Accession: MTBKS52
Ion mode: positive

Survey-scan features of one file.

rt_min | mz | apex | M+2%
9.66 | 182.987 | 1.3e1 | -
9.66 | 102.093 | 4.1e0 | -
9.66 | 171.152 | 4.1e0 | -
9.66 | 282.235 | 2.0e0 | -
9.67 | 117.937 | 6.4e0 | -
9.67 | 156.970 | 1.0e1 | -
9.69 | 154.997 | 1.3e1 | -
9.70 | 158.003 | 1.9e1 | -
9.73 | 112.520 | 1.2e1 | -
9.73 | 350.271 | 5.5e0 | -
9.73 | 260.885 | 3.0e0 | -
9.74 | 159.972 | 1.0e1 | -
9.74 | 306.900 | 5.2e0 | -
9.75 | 146.983 | 3.0e0 | -
9.76 | 113.017 | 1.3e1 | -
9.76 | 114.971 | 1.0e1 | -
9.76 | 101.011 | 5.1e0 | -
9.76 | 153.118 | 4.1e0 | -
9.77 | 208.942 | 4.1e0 | -
9.78 | 241.890 | 2.0e1 | -
9.78 | 143.958 | 1.6e1 | -
9.78 | 183.087 | 1.3e1 | -
9.78 | 169.985 | 1.1e1 | -
9.78 | 236.942 | 9.1e0 | -
9.79 | 154.969 | 5.7e0 | -
9.80 | 159.963 | 1.0e1 | -
9.80 | 160.976 | 5.1e0 | -
9.81 | 101.504 | 5.1e0 | -
9.82 | 156.965 | 7.1e0 | -
9.83 | 112.518 | 1.1e1 | -
9.83 | 112.959 | 1.1e1 | -
9.84 | 158.007 | 1.6e1 | -
9.84 | 139.030 | 4.1e0 | -
9.85 | 253.054 | 2.0e0 | -
9.86 | 111.986 | 1.9e1 | -
9.86 | 111.522 | 1.5e1 | -
9.86 | 275.199 | 4.1e0 | -
9.87 | 100.507 | 1.8e1 | -
9.87 | 110.524 | 6.1e0 | -
9.87 | 204.980 | 4.1e0 | -
